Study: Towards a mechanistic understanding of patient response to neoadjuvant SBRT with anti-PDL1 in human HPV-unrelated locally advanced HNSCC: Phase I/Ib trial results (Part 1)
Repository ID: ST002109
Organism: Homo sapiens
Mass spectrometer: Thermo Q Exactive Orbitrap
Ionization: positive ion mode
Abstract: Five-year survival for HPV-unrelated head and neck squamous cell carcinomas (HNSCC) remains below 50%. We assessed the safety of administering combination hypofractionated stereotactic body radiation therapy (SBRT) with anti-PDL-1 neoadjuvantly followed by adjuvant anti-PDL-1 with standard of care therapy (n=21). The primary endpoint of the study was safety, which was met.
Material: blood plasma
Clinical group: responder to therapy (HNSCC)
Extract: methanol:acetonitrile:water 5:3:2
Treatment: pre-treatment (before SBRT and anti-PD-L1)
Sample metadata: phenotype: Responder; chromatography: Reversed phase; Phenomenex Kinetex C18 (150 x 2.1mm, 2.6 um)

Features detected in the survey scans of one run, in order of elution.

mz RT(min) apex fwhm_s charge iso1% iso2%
107.026 3.85 6.3e4 2 - - -
207.501 3.85 5.7e4 6 - - -
343.046 3.85 5.5e4 2 - - -
102.128 3.85 2.7e5 9 - - -
124.087 3.85 2.5e5 9 - - -
156.991 3.85 2.2e5 11 - - -
80.050 3.85 2.1e5 17 - - -
111.522 3.85 1.1e5 6 - - -
87.510 3.85 8.8e4 3 - - -
172.956 3.85 8.6e4 8 - - -
152.995 3.85 5.9e4 6 - - -
508.376 3.85 5.5e4 6 - - -
140.021 3.85 5.4e4 9 - - -
224.992 3.85 5.3e4 2 - - -
184.985 3.86 9.8e4 9 - - -
82.015 3.87 5.1e4 8 - - -
82.639 3.87 1.3e5 5 - - -
83.487 3.87 1.3e5 6 - - -
91.505 3.87 6.3e4 4 - - -
130.035 3.87 6.1e4 9 - - -
337.014 3.88 2.8e5 11 - - -
372.022 3.88 9.3e4 9 - - -
158.986 3.88 8.0e4 11 - - -
569.342 3.88 5.4e4 5 - - -
141.959 3.88 5.0e4 8 - - -
371.327 3.88 9.2e4 7 - - -
393.002 3.88 5.6e4 4 - - -
165.068 3.88 4.2e4 4 - - -
110.522 3.89 1.5e5 1 - - -
339.038 3.89 6.1e4 10 - - -
165.983 3.89 2.8e5 13 - - -
103.039 3.89 6.2e4 5 - - -
106.050 3.89 5.4e4 6 - - -
156.077 3.89 5.2e4 9 - - -
173.521 3.89 4.2e4 3 - - -
181.528 3.90 2.5e5 4 - - -
199.069 3.90 1.7e5 9 - - -
172.523 3.90 9.9e4 3 - - -
83.041 3.90 8.3e4 6 - - -
199.988 3.90 4.9e4 9 - - -
100.113 3.90 4.4e4 7 - - -
186.981 3.90 4.3e4 1 - - -
291.012 3.90 1.6e5 6 - - -
370.023 3.90 8.0e4 10 - - -
129.525 3.90 4.1e4 4 - - -
122.097 3.90 3.6e4 3 - - -
293.007 3.91 7.5e4 7 - - -
150.528 3.91 6.3e4 3 - - -
403.968 3.91 4.6e4 6 - - -
172.133 3.91 4.3e4 6 - - -
332.206 3.91 3.5e4 2 - - -
321.022 3.92 1.4e5 5 - - -
494.324 3.92 1.3e5 8 - - -
182.526 3.92 1.2e5 3 - - -
378.240 3.92 1.1e5 6 - - -
180.065 3.92 5.5e4 13 - - -
186.131 3.92 4.5e4 6 - - -
157.134 3.92 4.3e4 7 - - -
354.040 3.92 4.1e4 3 - - -
182.030 3.92 3.2e4 2 - - -
161.015 3.92 7.5e4 4 - - -
204.087 3.92 5.5e4 12 - - -
127.972 3.92 5.0e4 7 - - -
155.081 3.92 4.7e4 8 - - -
184.097 3.92 4.3e4 5 - - -
140.011 3.93 1.9e5 12 - - -
131.053 3.93 8.5e4 18 - - -
217.104 3.93 9.5e4 8 - - -
362.049 3.93 9.1e4 6 - - -
369.024 3.93 7.3e4 10 - - -
156.984 3.93 5.9e4 5 - - -
264.090 3.93 4.8e4 4 - - -
182.033 3.93 4.7e4 2 - - -
364.045 3.93 3.6e4 2 - - -
171.076 3.94 1.0e5 23 - - -
332.038 3.94 9.1e4 6 - - -
196.024 3.94 6.2e4 12 - - -
373.016 3.94 6.0e4 6 - - -
175.071 3.94 4.6e4 7 - - -
281.247 3.94 4.3e4 4 - - -
94.546 3.94 2.1e5 9 - - -
175.511 3.94 1.6e5 10 - - -
100.051 3.94 1.0e5 11 - - -
323.019 3.94 7.6e4 7 - - -
363.996 3.94 6.7e4 10 - - -
196.097 3.94 4.6e4 2 - - -
150.996 3.95 2.0e5 12 - - -
119.014 3.95 1.6e5 4 - - -
154.967 3.95 1.6e5 16 - - -
196.993 3.95 1.3e5 17 - - -
295.930 3.95 1.3e5 4 - - -
149.071 3.95 1.1e5 21 - - -
83.487 3.95 1.0e5 3 - - -
206.085 3.95 1.0e5 12 - - -
340.020 3.95 9.9e4 10 - - -
584.204 3.95 7.2e4 9 - - -
173.078 3.95 7.1e4 9 - - -
87.510 3.95 5.9e4 6 - - -
224.128 3.95 5.7e4 8 - - -
225.987 3.95 5.6e4 10 - - -
109.076 3.95 5.3e4 10 - - -
658.223 3.95 4.8e4 5 - - -
189.075 3.95 4.7e4 5 - - -
153.091 3.95 4.6e4 6 - - -
594.157 3.95 4.4e4 3 - - -
166.050 3.95 3.3e4 4 - - -
518.094 3.95 6.3e4 8 - - -
322.077 3.95 5.4e4 7 - - -
153.033 3.95 5.0e4 7 - - -
155.070 3.95 4.1e4 3 - - -
128.071 3.97 2.7e5 9 - - -
285.040 3.97 8.2e4 10 - - -
200.128 3.97 5.1e4 4 - - -
117.055 3.97 4.4e4 5 - - -
84.961 3.97 3.9e4 3 - - -
612.182 3.97 3.9e4 4 - - -
173.514 3.97 2.5e5 4 - - -
191.102 3.97 2.4e5 18 - - -
102.067 3.97 1.9e5 21 - - -
178.084 3.97 1.4e5 12 - - -
609.146 3.97 1.3e5 16 - - -
178.550 3.97 1.3e5 11 - - -
195.020 3.97 1.1e5 10 - - -
350.015 3.97 1.1e5 9 - - -
171.959 3.97 1.0e5 8 - - -
240.180 3.97 9.7e4 8 - - -
193.999 3.97 8.4e4 8 - - -
292.964 3.97 8.0e4 2 - - -
379.793 3.97 7.9e4 16 - - -
147.113 3.97 7.6e4 14 - - -
629.104 3.97 7.4e4 11 - - -
194.117 3.97 6.6e4 23 - - -
103.059 3.97 6.4e4 16 - - -
162.076 3.97 6.4e4 4 - - -
110.072 3.97 6.2e4 14 - - -
299.257 3.97 6.0e4 10 - - -
160.097 3.97 5.6e4 9 - - -
70.041 3.97 4.9e4 10 - - -
509.188 3.97 4.8e4 4 - - -
153.127 3.97 4.7e4 8 - - -
379.990 3.97 3.9e4 4 - - -
290.303 3.98 9.8e4 2 - - -
70.013 3.98 5.6e4 15 - - -
156.984 3.98 4.5e4 3 - - -
169.997 3.98 4.1e4 5 - - -
142.967 3.98 3.6e4 6 - - -
89.009 3.99 2.3e5 11 - - -
94.546 3.99 1.9e5 9 - - -
110.023 3.99 1.9e5 10 - - -
193.504 3.99 6.8e4 11 - - -
85.067 3.99 6.5e4 10 - - -
112.087 3.99 5.1e4 10 - - -
146.060 3.99 3.8e4 2 - - -
202.107 3.99 3.8e4 3 - - -
98.014 3.99 2.1e5 7 - - -
112.967 3.99 1.9e5 7 - - -
634.105 3.99 1.9e5 10 - - -
236.090 3.99 1.4e5 22 - - -
94.547 3.99 1.2e5 4 - - -
87.056 3.99 1.0e5 9 - - -
212.986 3.99 9.8e4 10 - - -
323.980 3.99 8.5e4 13 - - -
139.087 3.99 4.8e4 7 - - -
174.514 3.99 4.7e4 6 - - -
138.066 3.99 4.5e4 2 - - -
141.051 3.99 3.2e4 3 - - -
227.485 4.00 7.1e4 7 - - -
125.964 4.00 4.7e4 6 - - -
290.308 4.00 2.0e5 4 - - -
295.926 4.00 2.0e5 7 - - -
464.083 4.00 7.7e4 11 - - -
130.123 4.00 3.4e4 2 - - -
162.065 4.00 3.3e4 2 - - -
115.087 4.01 6.1e4 10 - - -
138.480 4.01 4.6e4 3 - - -
71.061 4.01 4.1e4 8 - - -
82.015 4.01 3.6e4 3 - - -
610.149 4.02 4.0e4 2 - - -
124.040 4.02 1.8e5 1 - - -
168.102 4.03 4.1e4 4 - - -
123.049 4.04 1.5e5 6 - - -
523.092 4.04 9.0e4 13 - - -
635.107 4.04 6.9e4 9 - - -
310.022 4.04 6.7e4 16 - - -
264.181 4.04 5.9e4 6 - - -
815.181 4.04 5.5e4 12 - - -
332.056 4.04 5.1e4 4 - - -
224.128 4.04 4.4e4 3 - - -
509.188 4.04 4.3e4 2 - - -
138.091 4.04 4.0e4 2 - - -
354.012 4.04 1.8e5 13 - - -
345.016 4.04 1.6e5 10 - - -
244.014 4.04 6.7e4 12 - - -
299.055 4.04 6.3e4 12 - - -
84.067 4.04 5.6e4 5 - - -
85.048 4.04 4.2e4 4 - - -
101.035 4.05 6.2e4 6 - - -
332.206 4.05 5.7e4 24 - - -
157.061 4.05 5.4e4 8 - - -
111.067 4.05 4.9e4 10 - - -
85.068 4.05 4.4e4 6 - - -
186.112 4.05 3.9e4 4 - - -
99.081 4.05 3.8e4 2 - - -
94.066 4.05 6.3e4 15 - - -
241.074 4.05 5.3e4 2 - - -
706.041 4.05 5.3e4 5 - - -
184.985 4.05 5.1e4 2 - - -
196.097 4.05 4.2e4 4 - - -
200.128 4.05 4.1e4 5 - - -
372.071 4.06 6.9e4 17 - - -
369.025 4.06 4.2e4 4 - - -
925.095 4.06 3.8e4 5 - - -
290.310 4.06 1.6e5 5 - - -
196.523 4.06 1.3e5 9 - - -
300.024 4.06 9.6e4 11 - - -
469.177 4.06 8.7e4 16 - - -
356.010 4.06 8.4e4 5 - - -
388.020 4.06 5.7e4 9 - - -
227.200 4.06 4.8e4 6 - - -
158.037 4.07 2.7e5 25 - - -
190.071 4.07 1.9e5 31 - - -
692.015 4.07 1.7e5 7 - - -
292.964 4.07 1.6e5 11 - - -
175.514 4.07 1.4e5 7 - - -
387.035 4.07 9.7e4 4 - - -
343.046 4.07 7.2e4 16 - - -
174.514 4.07 6.7e4 3 - - -
479.046 4.07 6.0e4 6 - - -
873.186 4.07 6.0e4 11 - - -
538.145 4.07 5.6e4 19 - - -
476.952 4.07 5.3e4 6 - - -
155.081 4.07 5.3e4 5 - - -
196.028 4.07 5.2e4 2 - - -
390.112 4.07 4.4e4 3 - - -
174.112 4.07 4.0e4 3 - - -
281.247 4.07 3.9e4 4 - - -
207.032 4.07 3.5e4 4 - - -
140.034 4.07 3.4e4 2 - - -
318.013 4.07 3.2e4 2 - - -
637.107 4.08 6.8e4 9 - - -
709.040 4.08 1.2e5 4 - - -
368.993 4.08 8.5e4 6 - - -
488.998 4.08 7.9e4 10 - - -
145.097 4.08 7.6e4 19 - - -
928.192 4.08 6.9e4 9 - - -
156.077 4.08 5.5e4 7 - - -
867.088 4.08 5.0e4 4 - - -
297.107 4.08 4.6e4 8 - - -
127.112 4.08 4.2e4 2 - - -
931.192 4.09 2.8e5 12 - - -
353.010 4.09 9.7e4 15 - - -
285.041 4.09 4.9e4 5 - - -
612.183 4.09 4.8e4 2 - - -
352.015 4.09 7.0e4 16 - - -
159.036 4.09 5.9e4 5 - - -
150.077 4.09 4.1e4 3 - - -
123.117 4.10 4.5e4 2 - - -
151.112 4.10 3.9e4 2 - - -
124.040 4.11 2.2e5 2 - - -
127.075 4.11 5.0e4 13 - - -
674.076 4.11 2.6e5 7 1 32 -
814.178 4.11 1.7e5 12 - - -
872.184 4.11 1.5e5 9 - - -
694.018 4.11 1.5e5 7 - - -
932.193 4.11 1.3e5 9 - - -
110.522 4.11 1.2e5 9 - - -
324.002 4.11 1.0e5 9 - - -
952.169 4.11 8.1e4 16 - - -
443.986 4.11 7.9e4 8 - - -
379.990 4.11 6.9e4 6 - - -
689.015 4.11 6.7e4 10 - - -
557.173 4.11 6.3e4 9 - - -
323.020 4.11 6.1e4 10 - - -
139.112 4.11 5.0e4 6 - - -
370.023 4.11 4.4e4 5 - - -
108.056 4.11 4.2e4 6 - - -
83.082 4.11 4.1e4 4 - - -
184.985 4.11 4.1e4 2 - - -
290.306 4.12 2.3e5 4 - - -
295.929 4.12 2.3e5 5 - - -
661.084 4.12 5.8e4 13 - - -
83.041 4.12 5.4e4 10 - - -
281.247 4.12 4.7e4 4 - - -
636.104 4.13 2.8e5 9 - - -
676.046 4.13 1.4e5 10 - - -
581.097 4.13 1.2e5 8 - - -
676.073 4.13 8.4e4 4 - - -
877.277 4.13 6.3e4 4 - - -
258.030 4.13 6.2e4 9 - - -
470.988 4.13 5.2e4 7 - - -
195.138 4.13 5.2e4 4 - - -
166.050 4.13 4.6e4 4 - - -
188.092 4.13 4.4e4 3 - - -
200.091 4.13 4.4e4 7 - - -
138.066 4.13 4.3e4 3 - - -
123.081 4.13 4.3e4 7 - - -
71.061 4.13 4.3e4 8 - - -
79.477 4.13 3.9e4 4 - - -
662.056 4.14 3.5e4 3 - - -
642.109 4.14 7.7e4 13 - - -
299.257 4.14 7.6e4 9 - - -
365.996 4.14 4.8e4 8 - - -
268.979 4.14 4.8e4 7 - - -
182.092 4.14 4.7e4 4 - - -
228.232 4.14 4.6e4 3 - - -
118.032 4.14 3.4e4 4 - - -
218.085 4.14 3.3e4 3 - - -
610.148 4.14 3.1e4 4 - - -
237.096 4.15 2.2e5 17 - - -
363.035 4.15 2.0e5 8 - - -
660.082 4.15 1.9e5 12 - - -
350.021 4.15 1.5e5 9 - - -
537.166 4.15 1.2e5 18 1 52 -
263.086 4.15 1.2e5 13 - - -
146.045 4.15 1.0e5 13 - - -
94.547 4.15 9.0e4 4 - - -
383.965 4.15 7.0e4 10 - - -
684.202 4.15 6.5e4 4 - - -
137.987 4.15 5.1e4 11 - - -
114.559 4.15 4.8e4 3 - - -
114.063 4.15 4.6e4 13 - - -
174.112 4.15 4.1e4 3 - - -
158.986 4.15 4.1e4 3 - - -
521.117 4.15 3.9e4 3 - - -
150.077 4.15 3.2e4 2 - - -
585.187 4.15 2.7e5 19 1 24 -
643.103 4.15 1.1e5 13 - - -
174.128 4.15 5.5e4 3 - - -
196.017 4.15 5.1e4 10 - - -
357.066 4.15 4.9e4 10 - - -
481.157 4.15 4.6e4 13 - - -
290.301 4.16 1.6e5 2 - - -
295.933 4.16 1.5e5 2 - - -
209.154 4.16 6.0e4 8 - - -
287.149 4.16 5.8e4 9 - - -
175.533 4.16 5.0e4 4 - - -
704.210 4.16 4.9e4 14 - - -
170.117 4.16 4.9e4 2 - - -
607.169 4.16 5.7e4 8 - - -
166.528 4.16 4.3e4 8 - - -
290.310 4.17 1.8e5 5 - - -
167.081 4.17 3.8e4 4 - - -
153.033 4.18 4.8e4 5 - - -
166.050 4.18 4.2e4 1 - - -
82.639 4.18 3.3e4 3 - - -
264.090 4.19 5.4e4 6 - - -
317.084 4.20 1.9e5 43 - - -
623.135 4.20 1.8e5 15 - - -
583.207 4.20 1.1e5 13 - - -
527.182 4.20 8.1e4 10 - - -
114.074 4.20 7.5e4 27 - - -
332.048 4.20 7.4e4 16 - - -
152.995 4.20 7.1e4 8 - - -
118.065 4.20 6.6e4 33 - - -
148.097 4.20 5.6e4 8 - - -
111.081 4.20 4.4e4 4 - - -
174.514 4.20 4.2e4 3 - - -
147.113 4.20 3.9e4 2 - - -
203.102 4.20 3.7e4 10 - - -
70.041 4.20 3.7e4 2 - - -
85.068 4.20 3.4e4 3 - - -
144.138 4.20 3.1e4 6 - - -
199.029 4.20 9.4e4 17 - - -
293.228 4.21 8.0e4 4 - - -
428.036 4.21 4.7e4 3 - - -
102.533 4.21 4.5e4 3 - - -
185.117 4.21 3.4e4 3 - - -
658.223 4.22 4.2e4 5 - - -
119.014 4.22 6.0e4 4 - - -
126.091 4.22 4.6e4 10 - - -
212.091 4.22 4.0e4 6 - - -
183.101 4.22 3.3e4 3 - - -
429.088 4.23 3.6e4 5 - - -
281.247 4.23 3.0e4 8 - - -
171.034 4.23 1.1e5 29 - - -
113.108 4.23 6.2e4 20 - - -
175.512 4.23 6.1e4 5 - - -
165.091 4.23 5.6e4 7 - - -
612.182 4.23 5.3e4 10 - - -
128.082 4.23 5.2e4 8 - - -
181.026 4.23 4.5e4 12 - - -
181.122 4.23 4.0e4 5 - - -
174.128 4.23 3.5e4 12 - - -
196.993 4.23 3.4e4 5 - - -
150.055 4.23 3.1e4 7 - - -
70.041 4.24 4.5e4 3 - - -
521.117 4.24 3.9e4 5 - - -
152.082 4.24 3.2e4 2 - - -
218.138 4.24 3.1e4 5 - - -
290.305 4.25 1.5e5 4 - - -
295.930 4.25 1.5e5 4 - - -
75.101 4.25 3.6e4 6 - - -
112.967 4.26 4.8e4 28 - - -
154.061 4.26 3.3e4 4 - - -
115.964 4.26 3.1e4 3 - - -
147.113 4.26 3.0e4 4 - - -
140.070 4.27 8.8e4 16 - - -
108.056 4.27 3.0e4 3 - - -
111.081 4.27 3.0e4 2 - - -
269.247 4.27 2.9e4 5 - - -
